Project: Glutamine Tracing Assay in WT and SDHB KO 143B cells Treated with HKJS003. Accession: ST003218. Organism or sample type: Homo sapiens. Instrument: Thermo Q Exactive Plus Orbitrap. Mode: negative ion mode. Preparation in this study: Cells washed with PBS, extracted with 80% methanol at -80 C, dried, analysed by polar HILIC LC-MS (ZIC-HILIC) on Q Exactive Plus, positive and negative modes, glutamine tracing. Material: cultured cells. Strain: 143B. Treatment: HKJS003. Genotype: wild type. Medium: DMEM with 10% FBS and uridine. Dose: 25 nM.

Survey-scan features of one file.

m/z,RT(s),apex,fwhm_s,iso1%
117.020,749,3.7e5,22,-
320.063,751,2.1e6,10,12
302.052,751,8.5e5,10,10
117.020,764,3.4e5,10,-
153.066,767,7.1e5,23,-
106.040,772,1.4e7,13,-
122.035,772,2.0e6,19,6
136.051,772,1.6e6,16,-
117.020,772,4.2e5,13,-
173.104,777,1.6e6,22,-
132.056,784,3.3e6,96,-
106.040,791,1.1e7,4,-
106.040,796,1.1e7,4,-
157.123,798,3.7e6,78,-
122.035,798,2.0e6,115,-
136.051,798,1.5e6,25,-
107.035,807,7.2e6,97,-
117.020,807,4.6e5,33,-
157.123,817,3.7e6,22,-
136.051,817,1.2e6,6,-
106.040,822,1.0e7,9,-
106.040,835,8.8e6,6,-
157.123,835,3.5e6,10,-
136.051,836,9.4e5,6,-
157.123,842,3.6e6,7,-
106.040,845,1.3e7,13,-
136.051,845,1.5e6,25,-
157.123,861,3.8e6,25,-
136.051,865,1.5e6,10,-
157.123,871,3.7e6,6,-
157.123,880,3.7e6,10,-
136.051,896,1.2e6,7,-
136.051,907,1.6e6,13,-
106.040,919,1.4e7,19,-
117.020,919,5.1e5,42,-
210.078,919,3.4e5,86,-
136.051,933,1.5e6,4,-
157.122,938,4.0e6,64,-
106.040,941,1.7e7,13,-
116.024,941,6.2e5,84,-
216.089,941,5.5e5,81,-
117.020,941,5.4e5,48,-
184.062,941,5.0e5,83,-
90.008,942,1.2e6,86,-
131.035,946,2.8e6,84,-
157.051,946,1.6e6,86,9
130.040,946,1.5e6,86,-
159.067,946,1.3e6,84,9
93.008,946,1.1e6,68,-
186.078,946,9.3e5,84,12
172.062,946,7.9e5,83,-
123.019,946,5.6e5,51,-
139.050,946,5.0e5,32,-
188.057,946,4.8e5,41,-
158.046,946,4.7e5,84,-
147.030,946,4.0e5,84,-
108.055,946,3.9e5,83,-
228.089,946,3.9e5,33,-
159.030,946,3.8e5,64,-
134.071,946,3.6e5,91,-
108.038,946,3.6e5,84,-
160.062,946,3.5e5,81,-
200.057,946,3.4e5,84,-
145.051,948,3.5e6,84,9
122.035,948,2.9e6,81,-
136.051,948,2.1e6,14,6
107.024,948,1.5e6,77,-
108.019,948,1.3e6,32,-
124.051,948,1.2e6,81,-
149.046,948,9.5e5,81,-
161.046,948,8.6e5,80,-
177.077,948,6.9e5,83,-
94.003,948,5.4e5,17,-
140.046,948,4.5e5,39,-
193.072,948,3.5e5,81,-
136.051,954,1.6e6,6,-
136.051,964,1.6e6,15,-
136.051,980,1.2e6,9,-
122.035,985,1.3e6,7,-
